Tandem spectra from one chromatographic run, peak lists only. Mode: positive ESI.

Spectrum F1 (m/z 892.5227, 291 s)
(51.0142, 101), (136.0406, 74), (229.1305, 61), (320.1476, 128), (321.1447, 59),
(357.1347, 62), (433.2364, 70), (552.3653, 61), (745.4517, 103), (892.5278, 999)

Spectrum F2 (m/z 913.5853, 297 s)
(366.2646, 131), (424.1814, 44), (479.3545, 99), (480.3590, 49), (593.4442, 41),
(749.0083, 41), (800.4991, 96), (913.5843, 999)

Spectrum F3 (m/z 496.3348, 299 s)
(86.0462, 92), (104.0611, 301), (124.9588, 95), (184.0426, 999), (185.0464, 88),
(258.0887, 46), (313.2563, 45), (496.3351, 205)

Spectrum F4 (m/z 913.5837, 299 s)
(86.0476, 39), (104.0621, 39), (244.1095, 45), (295.1883, 40), (353.4197, 56),
(396.2661, 48), (499.2847, 49), (518.3170, 36), (800.5101, 34), (913.5804, 999)

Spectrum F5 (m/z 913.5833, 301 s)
(239.1012, 36), (267.1926, 39), (800.4979, 70), (913.5819, 999)

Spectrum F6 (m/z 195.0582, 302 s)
(83.0105, 43), (98.9274, 46), (108.9949, 61), (110.0272, 341), (123.0012, 133),
(132.9189, 80), (138.0281, 999), (139.0317, 69), (150.9338, 47), (195.0578, 296)

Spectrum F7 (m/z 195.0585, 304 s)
(83.0091, 54), (108.9956, 47), (110.0263, 217), (123.0001, 158), (138.0275, 999),
(139.0334, 48), (150.9320, 55), (195.0592, 254)

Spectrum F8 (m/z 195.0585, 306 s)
(83.0101, 102), (110.0265, 245), (111.0308, 56), (123.0002, 191), (138.0277, 999),
(139.0312, 48), (195.0578, 213)

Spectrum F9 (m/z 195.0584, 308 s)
(80.9937, 41), (83.0099, 61), (110.0263, 202), (111.0288, 44), (123.0009, 112),
(132.9183, 70), (138.0274, 999), (139.0300, 97), (150.9328, 42), (195.0590, 254)

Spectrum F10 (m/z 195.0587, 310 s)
(83.0092, 93), (108.9965, 42), (110.0265, 246), (123.0020, 109), (138.0273, 999),
(139.0308, 103), (150.9333, 57), (195.0589, 298)

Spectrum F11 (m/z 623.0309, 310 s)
(331.9392, 99), (393.9578, 215), (413.9667, 131), (415.9628, 123), (455.9806, 145),
(475.9870, 211), (477.9837, 358), (540.0036, 941), (558.0132, 373), (623.0323, 999)

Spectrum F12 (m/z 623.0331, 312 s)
(393.9587, 247), (413.9668, 129), (415.9639, 134), (455.9813, 125), (475.9864, 124),
(477.9851, 281), (540.0024, 843), (541.0062, 99), (558.0115, 303), (623.0328, 999)

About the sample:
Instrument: impact HD
Sample: setting: anaerobic; extract: 50% methanol-water; treatment: coffee extract; medium: diluted BHI; run type: medium control; time: 48 h
Data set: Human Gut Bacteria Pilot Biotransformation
